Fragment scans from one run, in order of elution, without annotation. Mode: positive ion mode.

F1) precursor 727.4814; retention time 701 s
#m/z;Relative
158.9638;2
273.1000;2
331.1817;2
333.0342;2
439.1817;2
444.2665;2
462.7466;2
480.5356;2
512.9325;1
560.4787;1
561.3101;1
583.3658;2
589.7216;1
605.3785;1
676.4005;2
678.7676;2
685.4421;3
724.6163;3
724.8496;4
725.2798;1
725.4813;11
727.4841;100

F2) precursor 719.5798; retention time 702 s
#m/z;Relative
151.1441;5
263.9833;6
264.2614;4
272.2477;5
273.1003;7
327.0785;5
382.2404;6
423.2623;4
437.2071;11
449.1792;6
453.2176;5
523.4619;5
579.3633;5
581.3494;7
622.3242;5
651.5189;4
680.9935;5
705.4894;5
716.4709;7
716.5350;6
717.4669;5
719.5806;100

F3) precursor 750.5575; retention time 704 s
#m/z;Relative
201.0302;16
327.0605;9
453.2271;12
454.2173;13
565.3386;13
566.3428;11
579.3577;30
580.3658;34
691.5028;22
692.4814;13
705.5012;72
706.4979;41
707.5188;11
709.3761;17
710.3874;36
711.3777;16
713.4688;100
714.4500;10
746.5991;24
746.8427;10
747.5658;17
747.6176;23

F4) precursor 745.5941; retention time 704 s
#m/z;Relative
124.0835;6
169.9855;4
195.0059;12
201.0331;6
253.0292;4
305.0867;4
324.9726;4
367.2435;6
376.1165;4
453.2492;4
461.2215;5
463.2138;5
522.2833;4
551.5088;3
573.5142;4
579.3555;4
620.3735;5
697.4323;5
705.5163;4
743.4912;6
743.6859;4
745.6010;100

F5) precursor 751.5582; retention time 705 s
#m/z;Relative
160.9903;7
327.0788;9
453.1402;7
453.2117;10
454.2190;13
551.3000;7
565.3434;9
579.3522;21
580.3567;8
659.2984;7
691.4846;19
705.5095;42
706.5108;12
709.3874;21
710.3941;17
711.4192;9
712.4119;8
713.4651;100
714.4122;7
714.4664;24
747.5411;8
747.6001;9

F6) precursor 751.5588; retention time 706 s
#m/z;Relative
294.0476;9
327.0739;9
328.0781;16
407.0255;9
439.1832;8
453.2208;29
565.3502;11
566.3412;8
579.3628;39
580.3362;10
691.4781;12
692.5013;12
693.4927;11
705.5013;100
706.4967;44
709.3699;9
711.3764;20
713.4695;57
714.4889;9
747.6006;10
749.2510;9
749.3041;10

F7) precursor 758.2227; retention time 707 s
#m/z;Relative
109.0953;20
123.1087;18
151.0863;19
195.0023;16
200.1450;16
281.0499;33
299.0574;34
300.0581;33
341.0341;16
355.0733;20
359.0296;28
361.0326;18
503.1001;37
619.5099;27
620.5244;23
713.3293;16
713.4704;100
714.4622;62
715.4804;52
754.5084;19
755.4721;22
756.5032;17

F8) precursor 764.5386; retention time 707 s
#m/z;Relative
150.0256;9
327.0691;7
453.2130;22
511.1365;8
549.0212;7
565.3551;13
566.3639;10
579.3063;11
579.3610;22
580.3545;15
698.4511;10
703.4792;8
705.4330;8
705.5015;72
706.5057;20
706.5287;21
725.4681;21
726.4716;12
727.4867;100
744.8416;8
762.5034;15
763.0031;8

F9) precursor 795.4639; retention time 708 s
#m/z;Relative
258.9822;12
327.1740;12
371.1995;13
383.1621;16
536.8842;12
544.0265;12
565.9776;12
649.4583;11
677.3356;11
705.3681;17
710.9865;11
725.4694;10
727.4922;100
727.5981;12
727.6539;10
728.4891;36
729.4857;18
733.4926;13
733.9728;12
735.4307;10
792.5483;16
793.4935;40

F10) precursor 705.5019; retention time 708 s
#m/z;Relative
165.0315;12
239.2370;12
327.0801;20
328.0824;10
421.1776;10
437.2261;12
453.2208;73
453.2747;11
454.2266;16
479.2420;14
501.2865;14
578.3439;16
579.3105;11
579.3657;100
580.3535;37
580.4050;12
581.2955;13
581.4349;12
681.4539;12
692.5146;11
702.9984;12
705.5014;51

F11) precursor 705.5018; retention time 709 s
#m/z;Relative
114.0645;16
199.1284;12
252.0481;13
253.1360;12
299.1177;14
328.0779;14
377.1836;16
391.2967;14
401.1987;12
419.2108;12
435.2805;15
437.0349;13
453.2195;52
579.3696;92
580.3659;32
580.4165;16
581.3675;12
584.3471;18
669.4733;12
685.4691;15
703.4391;14
705.4939;100

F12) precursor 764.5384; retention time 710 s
#m/z;Relative
327.0798;8
328.0797;8
329.1248;7
453.2235;21
454.2264;10
489.4217;7
579.3535;18
580.3713;11
665.4876;5
692.7567;8
703.5107;5
705.4977;34
706.5057;25
707.5065;12
707.5529;7
725.4547;17
725.4923;10
726.4608;6
727.4865;100
728.4756;9
762.5182;12
764.5439;6

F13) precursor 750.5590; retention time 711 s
#m/z;Relative
163.0347;4
327.0766;13
328.0760;9
377.1919;4
453.2207;33
454.1711;5
454.2220;5
455.2454;4
579.3613;59
580.3606;22
581.3674;5
593.3832;6
692.4717;4
705.4987;100
706.5074;59
707.5157;12
707.6696;4
708.5192;4
709.5212;4
713.4805;7
747.5797;8
748.5275;5

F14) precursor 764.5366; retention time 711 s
#m/z;Relative
191.9883;7
237.0302;5
288.0045;5
327.0785;7
371.2617;5
453.2185;24
454.2192;10
579.3578;29
580.3586;11
581.3688;10
621.4975;5
629.8663;5
704.4749;6
705.5003;50
706.5013;43
707.4997;11
725.4658;20
726.4725;5
727.4841;100
728.4883;23
744.8403;5
745.5176;5

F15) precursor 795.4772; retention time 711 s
#m/z;Relative
137.0423;12
184.0719;12
305.0961;15
383.1204;9
398.2339;15
530.3389;11
578.5298;9
579.4020;13
590.5106;11
605.3702;10
619.4132;10
668.3433;10
676.3292;12
726.9415;10
727.4870;69
728.4761;100
729.4901;26
733.4363;10
764.4753;14
793.0195;10
793.4741;27
793.8619;12

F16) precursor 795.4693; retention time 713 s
#m/z;Relative
175.0158;8
198.9721;12
223.0419;7
279.0842;6
288.9836;6
331.2311;7
401.2499;8
549.3245;9
619.4105;13
646.3983;5
706.4992;9
727.4087;5
727.4833;100
728.4881;45
729.3148;7
729.4636;7
729.4918;12
730.4924;7
742.9604;7
762.4762;6
793.4559;5
793.5101;16

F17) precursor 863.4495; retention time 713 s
#m/z;Relative
156.1407;7
160.0834;8
173.0776;9
183.1983;7
373.2491;5
394.3218;7
544.1362;6
580.3120;7
624.9937;8
631.4790;7
705.5335;5
727.4838;100
728.4183;6
728.4957;52
728.5714;6
729.4847;18
779.0647;4
793.5151;7
860.6514;8
860.8827;6
861.1735;7
861.7570;5

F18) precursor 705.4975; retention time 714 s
#m/z;Relative
239.2319;7
319.2285;8
326.9966;7
327.0762;36
338.1779;7
453.2176;48
454.2145;9
520.4091;6
537.2582;7
579.3571;100
579.4119;14
580.3640;26
593.3724;7
630.5264;5
664.0059;7
680.1413;7
681.1423;8
682.1251;7
691.4789;6
703.5563;8
703.6517;7
705.4985;77

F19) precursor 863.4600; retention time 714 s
#m/z;Relative
125.0848;8
159.0220;6
234.1046;8
283.0214;9
464.2737;8
492.9703;6
497.9449;6
522.3774;5
650.9360;8
660.0287;6
675.5423;6
682.8763;7
725.4458;8
727.4811;100
727.7844;12
728.4974;31
729.4859;9
769.2449;7
794.4713;6
824.9954;7
842.5687;6
861.2850;6

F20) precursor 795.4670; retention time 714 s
#m/z;Relative
109.0959;13
171.1182;13
196.0082;9
201.0275;10
209.0287;10
216.9780;9
240.0339;11
619.3582;8
619.4027;16
706.5021;10
725.4951;9
727.4823;100
727.7177;9
728.4950;38
728.8087;10
729.5017;17
763.4283;20
791.5826;9
792.0221;10
792.6389;9
793.4698;23
793.5256;12

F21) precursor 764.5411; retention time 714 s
#m/z;Relative
327.0685;4
327.0887;4
453.2153;11
454.2255;6
579.3622;16
580.3699;9
705.3281;3
705.5038;27
705.5665;9
706.5029;15
707.5142;5
714.1521;3
725.4864;6
727.3955;4
727.4808;100
727.5684;5
728.4886;5

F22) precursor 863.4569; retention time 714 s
#m/z;Relative
166.9967;6
271.1094;5
350.2077;5
366.2141;5
375.2792;4
492.3394;4
564.5443;4
718.3841;4
724.6168;6
727.4896;100
728.3361;4
728.4903;23
729.4893;12
763.4600;5
836.9349;5
842.5911;5
852.2073;5
860.6298;5
860.6918;4
861.5829;5
861.9250;6
863.4629;5

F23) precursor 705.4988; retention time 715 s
#m/z;Relative
150.1042;9
251.0514;10
271.1016;11
303.1596;7
327.0780;71
328.0787;30
345.1305;7
377.1880;9
449.1996;10
453.2172;81
453.2611;15
453.3220;12
454.2198;27
455.2284;9
467.2282;8
579.3563;100
580.3736;34
581.3669;22
619.3804;9
625.9496;6
687.9836;6
705.5026;73

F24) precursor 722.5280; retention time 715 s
#m/z;Relative
120.9662;12
153.1005;13
177.1631;13
300.9249;15
414.9802;16
453.1437;14
453.2161;49
454.2226;16
543.3422;12
579.3638;53
580.3665;17
621.4968;13
631.6115;13
642.4135;18
677.2706;12
700.4879;15
704.4753;14
705.5108;100
706.5056;61
707.4630;16
719.4156;16
720.5182;12

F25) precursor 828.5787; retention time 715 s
#m/z;Relative
105.0732;23
123.0937;49
124.0872;100
124.1114;19
125.0846;24
150.0211;14
150.0471;12
183.1196;12
209.0210;17
245.1154;18
437.0114;16
482.1451;14
490.3549;12
539.1622;16
594.3818;12
659.3382;10
660.4115;12
705.5065;25
707.5219;11
761.5677;10
763.5637;13
810.5446;12

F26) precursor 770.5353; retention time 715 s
#m/z;Relative
195.0033;3
727.4875;100
728.4896;72
729.4915;21

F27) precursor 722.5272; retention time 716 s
#m/z;Relative
120.9643;21
326.9300;20
327.0758;80
328.0819;23
404.7963;20
437.2871;24
453.2245;65
454.2253;19
496.9636;17
549.3690;19
575.3192;25
579.3554;52
580.3604;74
581.3788;25
685.4529;21
685.5350;19
703.5180;17
705.4820;100
706.4934;55
706.7003;17
719.9769;24
720.9500;20

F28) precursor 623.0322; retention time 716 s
#m/z;Relative
171.0531;28
206.9608;17
228.9667;17
239.0979;18
271.0011;24
288.9173;22
307.1608;22
333.7312;18
334.9194;18
351.9559;19
396.1933;22
416.9576;17
455.9789;41
456.0178;22
456.1862;21
475.9896;100
539.3572;21
540.0117;70
558.0273;22
559.0417;21
619.3778;23
623.0295;83

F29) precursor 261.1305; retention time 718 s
#m/z;Relative
165.0959;71
202.8704;100
215.8959;77

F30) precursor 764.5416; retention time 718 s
#m/z;Relative
206.0917;4
327.0810;9
439.2002;3
453.0094;4
453.2161;28
454.2154;11
462.4131;4
579.3582;33
579.5213;5
580.3512;14
581.3695;4
593.3969;4
705.1253;4
705.3789;4
705.4949;57
706.4999;37
707.5259;8
708.5005;4
725.4347;4
725.4867;6
727.4760;100
728.4999;15

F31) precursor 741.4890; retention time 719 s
#m/z;Relative
117.9609;13
155.0078;13
157.0993;18
163.9976;7
194.9848;11
333.1452;10
349.2341;22
399.2213;10
461.2058;22
580.5430;11
601.5081;12
641.5102;6
643.3649;9
644.0784;18
673.6086;10
679.4382;14
705.3927;8
711.5281;18
723.5858;8
738.4648;10
739.4772;26
741.4899;100

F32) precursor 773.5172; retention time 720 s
#m/z;Relative
142.9385;13
176.9980;17
195.0040;19
195.0439;11
257.1020;12
266.9974;14
279.2684;13
588.3184;17
605.3746;12
633.4119;16
688.9573;13
691.3713;12
706.6622;11
727.4615;11
728.4936;100
729.4811;60
730.4532;17
730.4905;26
731.4782;20
762.4410;19
770.5329;14
771.1641;12

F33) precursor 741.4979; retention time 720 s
#m/z;Relative
115.9599;31
118.9620;61
195.0000;72
255.0564;44
307.2743;48
313.1820;66
365.3167;79
438.7982;52
453.2198;58
481.0265;52
496.3318;49
499.3074;100
540.4044;41
563.4915;40
566.3367;37
575.5076;40
643.6448;57
692.8260;37
704.5578;33
722.4617;36
737.5432;44
739.3361;44

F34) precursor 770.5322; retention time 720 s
#m/z;Relative
727.4815;100
728.4809;56
729.4860;18

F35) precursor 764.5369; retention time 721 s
#m/z;Relative
198.9787;4
252.0594;4
327.0875;9
328.0754;4
453.2216;21
453.2915;5
454.2201;17
579.3553;55
580.3593;29
593.3872;4
697.0964;4
705.5081;88
705.6583;5
706.4272;4
706.4962;29
707.4950;9
719.5121;5
720.5034;3
725.4861;3
727.4816;100
728.4743;11
745.5417;4

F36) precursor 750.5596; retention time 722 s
#m/z;Relative
251.0557;5
327.0638;4
327.0865;5
383.1607;5
453.2121;25
454.2202;11
565.3333;4
579.2281;4
579.3510;48
580.3693;26
599.9711;5
705.2268;3
705.3410;3
705.4957;100
706.5148;54
707.5127;21
747.5262;5
748.5551;3

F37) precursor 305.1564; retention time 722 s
#m/z;Relative
234.1623;7
245.2139;4
262.1249;6
305.1591;100

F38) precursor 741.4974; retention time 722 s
#m/z;Relative
194.9956;15
195.0279;16
203.1194;13
239.2208;14
243.0685;12
281.0542;17
320.0940;11
337.1675;15
357.1481;16
408.4270;10
422.4228;12
435.0805;12
445.2567;17
461.2309;14
577.5203;19
579.5543;13
604.5178;13
617.3962;12
643.5906;13
739.1226;12
739.4811;14
741.4944;100

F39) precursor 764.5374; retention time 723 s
#m/z;Relative
327.0805;11
453.2202;20
579.3585;40
580.3524;7
705.5020;67
706.5063;35
707.5108;9
719.5181;3
727.4825;100
728.4913;9

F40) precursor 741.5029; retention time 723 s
#m/z;Relative
164.0046;10
172.9540;23
195.0033;9
210.0920;12
288.2060;15
299.2707;11
349.2323;15
404.3508;16
445.0893;15
461.2115;12
475.2624;10
519.0245;13
519.2750;12
523.4924;11
555.3790;17
571.4725;11
603.4451;9
611.8840;14
649.4531;12
656.4434;15
679.4714;10
741.5026;100

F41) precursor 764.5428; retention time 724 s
#m/z;Relative
161.1341;4
327.0750;4
453.2230;18
454.2130;4
579.3624;35
580.3690;18
581.3662;4
705.5095;59
706.5147;27
707.5172;8
719.5130;3
727.4890;100
728.4912;12
764.5383;10

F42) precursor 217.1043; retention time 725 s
#m/z;Relative
150.0896;5
160.0871;9
163.1131;11
171.9807;6
173.0974;6
188.1314;6
202.1188;7
217.1039;100

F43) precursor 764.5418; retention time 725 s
#m/z;Relative
327.0768;5
453.2229;10
579.3600;35
580.3623;7
705.4999;72
706.5107;30
707.5119;7
719.5210;4
727.4885;100
728.5098;7

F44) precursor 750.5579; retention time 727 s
#m/z;Relative
251.0481;3
327.0773;14
377.1898;6
453.2164;32
454.2203;6
579.3591;57
580.3649;19
705.4996;100
706.5015;58
707.5128;13
708.5152;5
744.5753;3
747.0771;3
747.4842;5

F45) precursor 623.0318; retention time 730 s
#m/z;Relative
125.9893;5
269.9367;9
289.9434;10
290.0190;5
309.9419;6
331.9514;17
351.9653;12
353.9610;6
393.9679;30
413.9809;12
415.9693;14
455.9874;22
457.9878;7
475.9965;25
477.0084;5
477.9898;31
478.9994;7
495.9909;6
540.0063;100
541.0107;14
558.0155;33
623.0335;96

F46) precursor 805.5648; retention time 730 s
#m/z;Relative
101.0710;100
101.1189;14
102.0734;39
184.0708;10
195.0010;12
229.8199;15
238.0632;13
256.9755;30
257.0148;19
352.2508;12
416.2440;15
439.2346;20
465.0654;16
471.3727;14
474.4423;11
554.7587;17
585.5794;13
609.4809;11
741.4826;14
743.3893;12
767.4543;13
788.4807;11

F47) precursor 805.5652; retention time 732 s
#m/z;Relative
98.0713;13
101.0704;100
101.0931;14
102.0631;17
129.0664;10
167.9846;10
198.9778;19
201.0903;15
256.9578;59
278.9333;24
291.9075;18
304.9913;9
398.7546;11
441.2251;10
465.2128;11
536.4624;18
625.5110;19
645.5889;11
679.1780;11
757.4084;10
802.9491;10
805.5579;15

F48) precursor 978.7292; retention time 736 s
#m/z;Relative
96.0447;13
109.1014;3
132.0214;3
132.0645;100
132.0903;6
133.0656;6
151.0477;4
230.0428;15
231.0406;3
349.0050;4
577.5146;3
780.5600;3
809.0004;4

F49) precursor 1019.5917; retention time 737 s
#m/z;Relative
127.0380;66
155.0155;40
173.0223;48
173.0561;13
183.0050;79
184.0085;12
225.0150;41
226.9715;12
239.2498;12
253.0687;12
263.0268;22
274.0129;13
281.0374;37
299.0506;100
300.0532;22
313.2311;12
317.0659;39
389.0540;12
407.0721;21
443.0928;85
444.1111;14
931.4030;12

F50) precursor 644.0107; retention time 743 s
#m/z;Relative
155.0426;21
169.1005;15
174.8665;12
197.9043;15
333.2058;14
348.1682;12
359.0594;10
367.6963;19
370.7682;11
372.8034;13
413.1931;20
458.1363;26
469.4250;15
475.3181;15
479.7149;10
490.8276;12
494.2573;10
573.1541;18
603.7963;12
622.0217;11
641.4237;10
644.0128;100

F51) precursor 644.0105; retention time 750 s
#m/z;Relative
107.0051;6
129.0241;5
183.0383;4
190.8684;4
192.9115;6
214.9123;4
225.0406;5
246.8102;11
266.9101;5
371.0270;6
390.0232;8
410.7684;4
424.6786;5
459.0583;6
496.9985;5
509.7083;5
546.6210;8
601.6472;7
602.0073;6
611.6042;8
622.6370;5
644.0057;100

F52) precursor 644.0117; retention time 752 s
#m/z;Relative
133.1037;8
192.9078;6
214.9240;10
240.8242;7
246.8689;10
248.0395;7
248.9137;8
250.9356;6
282.8746;5
302.8180;8
304.9247;7
325.1078;6
326.8554;5
336.9482;7
378.8639;6
381.7987;6
435.7491;6
464.2569;6
468.2270;6
533.6269;7
542.9639;7
644.0060;100

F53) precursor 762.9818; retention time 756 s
#m/z;Relative
246.8581;21
343.9462;13
477.9955;13
539.9962;29
541.0106;12
564.0724;14
601.9658;12
602.0190;39
623.0253;20
657.9688;13
675.9472;29
677.9720;83
678.9683;49
679.9782;20
693.9658;13
695.9881;44
701.9362;12
705.9750;12
712.9154;13
719.9744;22
721.9593;100
739.9655;26

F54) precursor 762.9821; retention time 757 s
#m/z;Relative
191.9603;9
280.9007;9
344.8952;6
395.9500;7
502.0106;11
505.7603;9
540.0084;11
541.0157;11
602.0200;33
603.0322;8
675.9537;8
677.9673;100
678.9719;9
695.9808;18
705.9905;7
719.9354;8
721.8175;7
721.9550;96
722.1981;8
722.9680;9
739.9765;22
741.9576;9

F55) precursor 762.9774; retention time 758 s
#m/z;Relative
230.9327;9
329.9883;8
392.2618;8
458.9602;7
512.6549;9
517.9989;11
518.2433;8
519.9933;15
540.0155;20
586.1224;8
602.0195;61
637.9228;8
677.9626;100
678.9720;20
679.9453;10
695.9781;61
696.9801;16
705.9825;10
719.9745;9
721.9570;64
722.9684;19
739.9771;49

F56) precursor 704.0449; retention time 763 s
#m/z;Relative
200.9801;9
271.9122;8
272.8823;7
286.9966;7
358.8410;7
391.7815;9
445.3473;7
469.6830;7
484.7525;7
491.8911;7
517.8045;10
555.4351;9
597.9457;8
602.0246;16
602.0831;7
622.0378;9
623.0504;8
627.7794;11
628.8619;8
644.0126;100
645.0196;17
659.9093;8

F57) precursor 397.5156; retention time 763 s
#m/z;Relative
115.9589;100
133.9661;26
134.9727;10
151.9695;8
177.9773;11
247.9403;11
259.8918;9
289.9440;8
292.9323;10
296.9727;14
298.9760;11
307.9751;17
315.8914;10
317.9849;21
318.9836;14
319.9835;8
328.9765;10
337.9806;12
338.9837;8
375.9671;9
393.9763;9
395.9606;9

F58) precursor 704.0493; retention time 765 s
#m/z;Relative
222.9069;14
289.9293;16
302.8267;15
329.3812;12
394.9714;15
447.7895;16
477.8388;13
502.7788;16
506.2363;20
514.1414;15
538.0124;15
540.0038;15
548.2380;19
579.2985;16
582.0313;17
602.0346;16
603.0121;14
621.9271;13
622.0304;48
644.0151;100
645.0204;15
646.0092;45

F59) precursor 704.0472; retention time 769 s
#m/z;Relative
302.8286;8
319.8116;6
357.7782;6
360.7530;9
382.3256;6
402.7997;6
486.1324;6
494.4810;8
517.9952;5
537.4584;8
560.7007;5
582.0021;7
587.9194;5
601.5652;5
602.0220;11
622.0181;11
623.0326;5
625.6025;5
640.9955;8
644.0197;100
645.0364;6
646.0111;6

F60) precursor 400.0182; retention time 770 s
#m/z;Relative
115.9588;100
133.9681;36
137.0119;6
159.9740;5
229.9198;6
230.9748;7
254.9330;6
269.9347;7
290.9275;8
307.9789;9
308.9710;6
309.9776;6
313.9442;8
316.9879;7
317.9809;7
318.9840;14
329.9623;9
355.9569;13
373.9614;12
375.9718;7
376.9423;6
393.9673;12

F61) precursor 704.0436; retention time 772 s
#m/z;Relative
230.8901;11
289.7764;8
351.2255;9
435.1529;10
458.6510;6
510.1936;6
540.0167;6
558.0353;9
579.6479;7
584.7264;7
596.9307;8
602.0050;6
604.8317;8
622.0153;8
623.0225;8
631.0942;5
642.3231;8
644.0058;100
644.0734;12
645.0180;11
665.9141;8
677.9570;8

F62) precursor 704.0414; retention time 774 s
#m/z;Relative
248.9830;8
281.8451;9
376.2072;6
381.7499;8
390.7248;13
419.7881;6
430.8297;10
456.0424;5
497.9233;7
515.3254;8
539.6697;6
555.6749;6
564.8932;10
576.5473;7
582.0117;9
582.9153;6
622.0386;6
623.0345;6
644.0145;100
645.0380;10
645.9615;7
666.9562;6

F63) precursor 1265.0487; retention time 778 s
#m/z;Relative
446.6967;5
478.3495;5
582.7324;5
599.7956;6
622.0230;6
644.0116;100
644.1498;6
645.0490;16
646.0059;7
663.5991;4
711.8757;5
760.0703;6
791.2056;5
816.7085;6
834.8061;8
838.2256;6
844.1699;6
899.5317;6
930.3734;5
970.5388;12
1105.5670;6
1216.0763;5

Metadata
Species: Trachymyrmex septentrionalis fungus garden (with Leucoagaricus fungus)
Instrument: maXis
Health: healthy
Material: fungus garden
Latitude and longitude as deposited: 34.92 N, 79.35 W
Setting: North Carolina (colony collection site)
Extract: dichloromethane-methanol 2:1
Method: UPLC C18 reversed phase, maXis Q-TOF, ESI positive
Title: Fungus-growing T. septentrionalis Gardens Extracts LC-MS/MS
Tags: Trachymyrmex septentrionalis
MassIVE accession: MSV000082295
